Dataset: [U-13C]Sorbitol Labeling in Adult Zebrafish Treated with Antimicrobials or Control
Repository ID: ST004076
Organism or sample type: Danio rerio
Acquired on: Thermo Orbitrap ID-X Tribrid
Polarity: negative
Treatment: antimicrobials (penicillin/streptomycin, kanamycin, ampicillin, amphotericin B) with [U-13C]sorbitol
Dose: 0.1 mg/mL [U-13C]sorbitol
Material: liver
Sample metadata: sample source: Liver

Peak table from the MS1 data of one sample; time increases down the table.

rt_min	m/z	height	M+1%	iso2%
2.16	199.170	9.5e3	-	-
2.16	191.107	6.7e3	-	-
2.16	116.072	5.2e3	-	-
2.16	113.000	4.9e3	-	-
2.16	172.991	4.6e3	-	-
2.16	208.073	3.9e3	-	-
2.16	555.272	3.2e3	-	-
2.17	87.045	4.9e3	-	-
2.17	444.199	4.6e3	-	-
2.17	125.035	4.3e3	-	-
2.17	477.282	3.8e3	-	-
2.17	397.351	3.7e3	-	-
2.17	244.965	3.6e3	-	-
2.17	141.055	3.5e3	-	-
2.18	351.221	8.6e3	-	-
2.18	155.071	8.4e3	-	-
2.18	99.926	6.3e3	-	-
2.18	716.523	6.3e3	-	-
2.18	743.543	6.1e3	-	-
2.18	75.009	6.1e3	-	-
2.18	442.227	5.1e3	-	-
2.18	87.009	4.9e3	-	-
2.18	285.134	3.6e3	-	-
2.19	283.264	9.9e4	19	-
2.19	121.040	7.2e3	-	-
2.19	163.040	3.7e3	-	-
2.20	115.076	1.4e4	-	-
2.20	141.019	1.2e4	-	-
2.20	125.024	4.1e3	-	-
2.20	155.007	4.1e3	-	-
2.21	150.056	9.5e3	-	-
2.21	242.051	4.5e3	-	-
2.22	714.508	1.6e4	45	-
2.22	114.935	4.3e3	-	-
2.22	213.186	3.9e3	-	-
2.23	379.252	7.0e3	-	-
2.23	141.020	6.2e3	-	-
2.23	871.691	6.1e3	-	-
2.23	187.061	4.7e3	-	-
2.23	717.526	3.8e3	-	-
